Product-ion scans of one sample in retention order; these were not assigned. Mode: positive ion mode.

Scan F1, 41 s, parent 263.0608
<peaks>
	(237.0294, 15)
	(227.0087, 7)
	(219.0162, 9)
	(208.9960, 27)
	(195.0178, 6)
	(190.9860, 20)
	(182.0331, 25)
	(177.0085, 15)
	(172.9769, 8)
	(168.0178, 19)
	(163.0049, 14)
	(158.9971, 7)
	(154.0207, 61)
	(149.0112, 18)
	(144.9794, 10)
	(140.0056, 53)
	(130.9976, 8)
	(128.0233, 16)
	(127.0138, 9)
	(126.9707, 11)
	(126.0080, 35)
	(123.0143, 10)
	(117.0024, 8)
	(116.0046, 7)
	(114.0077, 100)
	(105.0036, 21)
	(100.9910, 8)
	(100.0112, 19)
</peaks>

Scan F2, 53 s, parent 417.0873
<peaks>
	(295.0331, 8)
	(253.0198, 4)
	(251.0437, 12)
	(233.0345, 15)
	(223.0481, 6)
	(215.0215, 7)
	(209.0358, 9)
	(205.0412, 11)
	(205.0044, 5)
	(191.0217, 7)
	(186.9894, 4)
	(173.0109, 5)
	(164.0436, 10)
	(163.0393, 100)
	(157.0256, 5)
	(145.0500, 5)
	(145.0298, 8)
	(135.0449, 13)
	(117.0340, 4)
	(85.0278, 4)
</peaks>

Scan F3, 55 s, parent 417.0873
<peaks>
	(327.0371, 5)
	(295.0360, 6)
	(277.0238, 5)
	(259.0136, 7)
	(253.0192, 6)
	(251.0443, 17)
	(243.0486, 6)
	(233.0338, 13)
	(215.0227, 10)
	(209.0348, 5)
	(205.0388, 11)
	(186.9911, 7)
	(169.0118, 4)
	(164.0431, 17)
	(163.0392, 100)
	(145.0283, 10)
	(135.0419, 25)
	(117.0330, 7)
</peaks>

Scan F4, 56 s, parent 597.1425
<peaks>
	(378.0924, 6)
	(377.0837, 41)
	(311.0710, 5)
	(303.0318, 5)
	(244.0513, 10)
	(243.0476, 100)
	(215.0534, 7)
	(197.0446, 3)
	(185.0226, 3)
	(164.0418, 5)
	(163.0392, 28)
	(139.0386, 3)
</peaks>

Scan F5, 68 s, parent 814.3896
<peaks>
	(422.1723, 5)
	(421.1685, 76)
	(418.6635, 5)
	(418.1594, 20)
	(417.2148, 5)
	(416.2128, 25)
	(326.1188, 4)
	(325.1134, 29)
	(289.0919, 3)
	(238.1360, 6)
	(237.1338, 42)
	(164.0648, 7)
	(163.0605, 97)
	(146.0530, 6)
	(145.0501, 100)
	(127.0385, 17)
	(85.0292, 8)
</peaks>

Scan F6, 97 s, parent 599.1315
<peaks>
	(483.0651, 15)
	(465.0544, 12)
	(458.1226, 12)
	(449.0845, 30)
	(387.0778, 8)
	(383.0871, 13)
	(378.0656, 8)
	(375.0365, 8)
	(365.0552, 19)
	(348.0505, 7)
	(347.0460, 12)
	(329.0829, 19)
	(313.0685, 22)
	(312.0553, 18)
	(311.0558, 21)
	(302.0485, 7)
	(291.0866, 41)
	(271.0648, 7)
	(257.0446, 21)
	(251.0414, 7)
	(247.0620, 20)
	(237.0096, 9)
	(226.0534, 9)
	(183.0114, 8)
	(139.0393, 100)
	(130.0498, 18)
	(127.0378, 12)
	(123.0442, 8)
</peaks>

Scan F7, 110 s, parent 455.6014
<peaks>
	(279.0396, 25)
	(209.0186, 18)
	(139.0393, 100)
	(123.0444, 18)
</peaks>

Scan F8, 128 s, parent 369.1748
<peaks>
	(193.0498, 13)
	(177.0563, 24)
	(164.0439, 5)
	(163.0388, 100)
	(153.1290, 5)
	(145.0294, 25)
	(135.0440, 9)
	(133.0511, 4)
	(117.0344, 7)
	(97.0287, 5)
	(85.0283, 4)
</peaks>

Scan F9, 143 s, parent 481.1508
<peaks>
	(481.1508, 100)
	(374.1085, 62)
	(349.0651, 9)
	(348.0982, 9)
	(347.0968, 65)
	(347.0466, 9)
	(259.0734, 8)
	(193.0486, 11)
</peaks>

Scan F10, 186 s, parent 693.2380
<peaks>
	(292.0904, 16)
	(291.0867, 100)
	(273.0759, 5)
	(207.0669, 5)
	(165.0552, 18)
	(147.0447, 5)
	(140.0419, 6)
	(139.0392, 68)
	(123.0445, 22)
</peaks>

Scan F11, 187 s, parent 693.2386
<peaks>
	(292.0909, 17)
	(291.0869, 100)
	(273.0779, 5)
	(207.0649, 6)
	(165.0559, 18)
	(147.0441, 7)
	(140.0415, 5)
	(139.0395, 69)
	(123.0438, 23)
</peaks>

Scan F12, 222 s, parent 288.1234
<peaks>
	(280.0470, 9)
	(279.0396, 71)
	(261.0273, 21)
	(255.0390, 11)
	(238.0304, 9)
	(237.0281, 100)
	(220.0199, 7)
	(219.0179, 73)
	(201.0059, 27)
	(200.0455, 17)
	(195.0099, 9)
	(191.0411, 10)
	(189.0070, 6)
	(182.0347, 5)
	(179.0211, 6)
	(177.0097, 8)
	(165.0073, 5)
	(161.0144, 11)
	(158.9982, 11)
	(153.0106, 6)
	(135.1128, 6)
	(123.0416, 6)
	(121.0998, 30)
	(116.9886, 9)
	(107.0878, 9)
	(98.9740, 15)
	(93.0713, 5)
	(91.0539, 5)
</peaks>

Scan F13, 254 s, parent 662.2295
<peaks>
	(647.2701, 3)
	(616.2480, 9)
	(615.2457, 34)
	(507.2005, 4)
	(506.1938, 4)
	(476.1775, 9)
	(475.1723, 24)
	(474.1677, 30)
	(416.1607, 4)
	(381.1195, 4)
	(345.1431, 6)
	(313.1187, 12)
	(303.1356, 11)
	(285.1245, 5)
	(206.0810, 4)
	(204.0638, 6)
	(178.0591, 12)
	(177.0552, 100)
	(169.0504, 4)
	(145.0288, 4)
	(140.0708, 5)
</peaks>

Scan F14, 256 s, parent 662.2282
<peaks>
	(615.2449, 11)
	(476.1784, 4)
	(475.1732, 5)
	(474.1667, 7)
	(421.1118, 4)
	(381.1199, 9)
	(303.0880, 13)
	(178.0584, 9)
	(177.0553, 100)
	(145.0278, 4)
	(127.0397, 6)
</peaks>

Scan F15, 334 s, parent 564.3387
<peaks>
	(542.8367, 5)
	(542.3324, 5)
	(534.8373, 6)
	(534.3234, 6)
	(533.8445, 7)
	(533.3350, 24)
	(528.3429, 12)
	(527.3354, 100)
	(524.3353, 6)
	(493.3466, 4)
	(484.3180, 7)
	(462.3267, 6)
	(205.1946, 7)
	(187.1473, 6)
	(149.1353, 18)
	(145.0503, 8)
	(123.1148, 5)
	(121.1024, 10)
	(107.0867, 4)
	(85.0272, 6)
</peaks>

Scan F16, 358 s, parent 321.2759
<peaks>
	(321.2755, 13)
	(210.1542, 12)
	(209.1518, 100)
	(127.0728, 7)
</peaks>

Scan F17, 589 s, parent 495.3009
<peaks>
	(495.5656, 24)
	(495.3011, 100)
	(494.5690, 52)
</peaks>

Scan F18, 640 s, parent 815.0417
<peaks>
	(815.0355, 100)
	(812.6100, 13)
	(812.5666, 5)
	(765.5005, 6)
	(707.4540, 9)
	(693.6582, 9)
	(692.6512, 17)
	(687.6298, 17)
	(686.6108, 29)
	(685.6030, 31)
	(631.5604, 5)
	(591.3797, 14)
	(533.3276, 9)
	(533.2964, 7)
	(476.2847, 5)
	(475.2899, 6)
	(417.2459, 7)
	(184.0736, 12)
	(145.0824, 5)
	(87.0423, 5)
</peaks>

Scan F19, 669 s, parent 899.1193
<peaks>
	(899.1121, 49)
	(897.1299, 28)
	(881.5760, 54)
	(823.5522, 56)
	(766.5007, 27)
	(765.4865, 46)
	(707.4475, 92)
	(650.4175, 41)
	(649.4169, 84)
	(591.3748, 65)
	(586.4139, 28)
	(533.3301, 100)
	(476.2940, 29)
	(475.2861, 57)
	(417.2420, 57)
	(365.1107, 47)
	(287.1812, 25)
	(284.7075, 25)
	(229.1428, 43)
	(203.1294, 28)
	(200.1199, 64)
	(175.1338, 71)
	(157.1239, 33)
	(117.0924, 41)
	(115.0742, 40)
	(101.0959, 25)
	(99.0801, 51)
	(87.0451, 83)
</peaks>

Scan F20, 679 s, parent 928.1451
<peaks>
	(928.1401, 67)
	(925.1522, 29)
	(881.5864, 52)
	(824.5415, 30)
	(823.5349, 99)
	(765.5063, 50)
	(758.5682, 32)
	(708.4534, 52)
	(707.4561, 74)
	(650.4162, 34)
	(649.4098, 62)
	(592.3638, 43)
	(591.3703, 61)
	(533.3284, 100)
	(475.2882, 77)
	(417.2423, 42)
	(365.1038, 40)
	(233.1773, 56)
	(200.1210, 60)
	(184.0713, 47)
	(177.1205, 30)
	(175.1311, 38)
	(159.1426, 30)
	(157.1237, 69)
	(117.0909, 99)
	(115.0739, 51)
	(99.0802, 29)
	(87.0450, 82)
</peaks>

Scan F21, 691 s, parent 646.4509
<peaks>
	(643.4393, 77)
	(632.7548, 46)
	(632.4179, 55)
	(632.0881, 48)
	(621.4219, 100)
	(591.3705, 58)
	(563.3792, 82)
	(533.3318, 64)
	(505.3314, 83)
	(481.3124, 46)
	(475.2826, 61)
	(467.3134, 47)
	(447.2885, 46)
	(438.2848, 63)
	(429.2841, 51)
	(423.2653, 71)
	(409.2685, 49)
	(389.2497, 84)
	(365.1038, 47)
	(351.2245, 50)
	(337.1068, 78)
	(322.2048, 47)
	(117.0931, 46)
</peaks>

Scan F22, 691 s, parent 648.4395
<peaks>
	(648.4394, 100)
	(621.4135, 7)
	(591.3622, 4)
	(563.3726, 8)
	(533.3253, 4)
	(505.3380, 6)
	(496.3320, 5)
	(467.8104, 4)
	(467.3062, 5)
	(448.3005, 4)
	(447.2881, 4)
	(438.2919, 7)
	(409.7692, 6)
	(409.2648, 4)
	(394.2394, 4)
	(389.2512, 5)
	(380.2498, 4)
	(365.1021, 8)
	(337.1040, 20)
	(157.1020, 3)
</peaks>

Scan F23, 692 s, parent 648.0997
<peaks>
	(648.1050, 100)
	(633.0942, 4)
	(632.4260, 4)
	(632.0909, 5)
	(621.4118, 7)
	(563.3742, 7)
	(533.3306, 7)
	(510.3188, 4)
	(505.3333, 5)
	(496.3308, 4)
	(481.3051, 4)
	(475.2852, 4)
	(467.3162, 5)
	(452.7811, 4)
	(452.2988, 5)
	(447.2968, 6)
	(438.2954, 8)
	(429.2729, 7)
	(423.2668, 8)
	(417.2470, 6)
	(394.2431, 5)
	(389.2505, 6)
	(380.2464, 6)
	(365.1011, 5)
	(359.2050, 5)
	(337.1048, 20)
	(282.3145, 4)
	(175.1319, 4)
</peaks>

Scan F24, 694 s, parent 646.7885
<peaks>
	(644.1052, 56)
	(643.7703, 78)
	(632.4067, 44)
	(621.4290, 60)
	(591.3694, 46)
	(563.3736, 47)
	(505.3400, 40)
	(475.2932, 37)
	(447.2928, 46)
	(438.2871, 56)
	(423.2675, 59)
	(409.7668, 39)
	(380.2414, 40)
	(365.1078, 100)
	(337.1084, 88)
</peaks>

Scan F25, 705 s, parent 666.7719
<peaks>
	(666.7717, 100)
	(652.1116, 6)
	(651.7705, 8)
	(651.4350, 13)
	(622.4225, 9)
	(621.4207, 11)
	(591.3708, 9)
	(568.8781, 6)
	(563.3741, 11)
	(539.3433, 6)
	(533.3412, 8)
	(496.3331, 9)
	(475.2843, 10)
	(467.3071, 12)
	(452.7903, 7)
	(447.2978, 7)
	(438.2897, 10)
	(423.2645, 7)
	(417.2469, 9)
	(409.2695, 8)
	(394.2429, 10)
	(389.2585, 10)
	(380.2480, 7)
	(365.1052, 17)
	(331.2091, 10)
	(186.1246, 9)
	(117.0918, 9)
	(87.0450, 10)
</peaks>

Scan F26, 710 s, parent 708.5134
<peaks>
	(708.5127, 4)
	(706.4634, 3)
	(705.8008, 4)
	(705.4550, 4)
	(687.4717, 5)
	(665.4563, 9)
	(664.4582, 36)
	(664.3726, 3)
	(663.4558, 97)
	(609.4013, 9)
	(608.3970, 40)
	(607.3930, 100)
	(607.2632, 4)
	(553.3292, 5)
	(552.3321, 37)
	(551.3292, 83)
	(496.2678, 26)
	(495.2667, 60)
	(495.1959, 3)
	(439.2027, 11)
	(365.1063, 9)
</peaks>

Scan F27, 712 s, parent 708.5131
<peaks>
	(706.4766, 5)
	(665.4673, 6)
	(664.4554, 36)
	(663.4553, 76)
	(609.4091, 4)
	(608.3948, 37)
	(607.3908, 78)
	(579.5193, 3)
	(553.3348, 6)
	(552.3314, 30)
	(551.3303, 100)
	(497.2737, 3)
	(496.2705, 25)
	(495.2691, 84)
	(440.2090, 3)
	(439.2048, 10)
	(365.1058, 13)
	(247.2076, 4)
</peaks>

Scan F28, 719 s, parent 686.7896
<peaks>
	(686.7916, 100)
	(679.4566, 7)
	(671.4496, 5)
	(671.1080, 9)
	(670.7744, 6)
	(649.4030, 7)
	(592.3740, 6)
	(591.3773, 10)
	(559.5093, 7)
	(539.3584, 7)
	(533.3229, 6)
	(510.3219, 8)
	(481.3095, 9)
	(475.2950, 7)
	(452.7871, 6)
	(452.2833, 10)
	(447.2933, 9)
	(423.2627, 15)
	(394.2430, 8)
	(380.2329, 5)
	(365.1063, 7)
</peaks>

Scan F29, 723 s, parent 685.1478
<peaks>
	(682.7945, 71)
	(682.4554, 82)
	(682.1348, 70)
	(680.4615, 46)
	(621.4081, 53)
	(505.3358, 100)
	(447.2863, 54)
	(438.2935, 70)
	(417.2470, 53)
	(390.2549, 51)
	(389.2483, 44)
	(380.2536, 47)
	(365.1028, 50)
</peaks>

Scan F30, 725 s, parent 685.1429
<peaks>
	(683.4238, 61)
	(683.3698, 44)
	(682.8024, 82)
	(682.1320, 52)
	(679.4570, 46)
	(533.3226, 44)
	(505.3320, 82)
	(496.8377, 46)
	(447.2936, 100)
	(438.2884, 50)
	(389.2547, 52)
	(380.7553, 49)
	(380.2445, 67)
	(365.1063, 98)
	(331.2084, 47)
</peaks>

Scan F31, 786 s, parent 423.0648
<peaks>
	(366.1120, 16)
	(365.1064, 100)
	(204.0597, 4)
	(203.0530, 54)
	(185.0429, 28)
</peaks>

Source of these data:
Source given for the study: food metagenome
MS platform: maXis
Study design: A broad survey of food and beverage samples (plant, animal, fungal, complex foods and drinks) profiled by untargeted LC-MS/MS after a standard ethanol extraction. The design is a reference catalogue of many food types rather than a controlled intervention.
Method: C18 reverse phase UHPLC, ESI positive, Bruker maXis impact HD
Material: Apricot_raw
Food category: food_source_plant
Setting: solid material, frozen
Extract: ethanol-water (19:1)
Title: GFOP - Food - Beverage - Data set 1
